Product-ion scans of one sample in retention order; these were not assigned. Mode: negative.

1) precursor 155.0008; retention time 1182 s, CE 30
strong (>30%): 59.0128
weak (<5%): 58.9834 59.0414 136.9358

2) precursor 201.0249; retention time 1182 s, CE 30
strong (>30%): 59.0127
medium (5-30%): 157.0347 201.0249
weak (<5%): 159.0139

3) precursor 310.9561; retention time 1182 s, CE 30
strong (>30%): 274.8806 292.8912
weak (<5%): 232.9242

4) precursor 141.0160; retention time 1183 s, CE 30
strong (>30%): 59.0127
medium (5-30%): 63.0582 66.7046 66.7065 67.0325 70.6098 90.5831 97.4927 118.3702 126.3421

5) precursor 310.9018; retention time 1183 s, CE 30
strong (>30%): 274.8808 292.8913
weak (<5%): 232.9243

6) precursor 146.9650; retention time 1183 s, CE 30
strong (>30%): 61.9872
medium (5-30%): 99.9954 137.7907

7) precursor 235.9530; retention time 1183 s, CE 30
strong (>30%): 61.9872
weak (<5%): 59.0127 217.9091

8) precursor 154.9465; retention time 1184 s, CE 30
strong (>30%): 59.0128
medium (5-30%): 154.9465
weak (<5%): 58.9834 136.9358

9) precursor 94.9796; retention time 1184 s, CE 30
strong (>30%): 76.9689
medium (5-30%): 94.9796
weak (<5%): 76.9248 77.0117

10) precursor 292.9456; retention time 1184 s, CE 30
strong (>30%): 274.8807
medium (5-30%): 232.9243

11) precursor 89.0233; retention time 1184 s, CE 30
strong (>30%): 89.0234
weak (<5%): 60.9919 61.9774 71.0127 79.0094 87.0077

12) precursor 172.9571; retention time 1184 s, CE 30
strong (>30%): 154.9464
medium (5-30%): 172.9571
weak (<5%): 76.9688 136.9355 154.8217

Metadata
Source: Mus musculus
Acquired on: Thermo Q Exactive HF-X Orbitrap
Run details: material: Liver; extract: acetonitrile/methanol/water 4/4/2; treatment: fasting 18 h; genotype: hepatic Pptc7 knockout; method: HILIC negative mode; chromatography: HILIC; Merck ZIC-HILIC (2.1x100 mm, 3.5 μm)
Study: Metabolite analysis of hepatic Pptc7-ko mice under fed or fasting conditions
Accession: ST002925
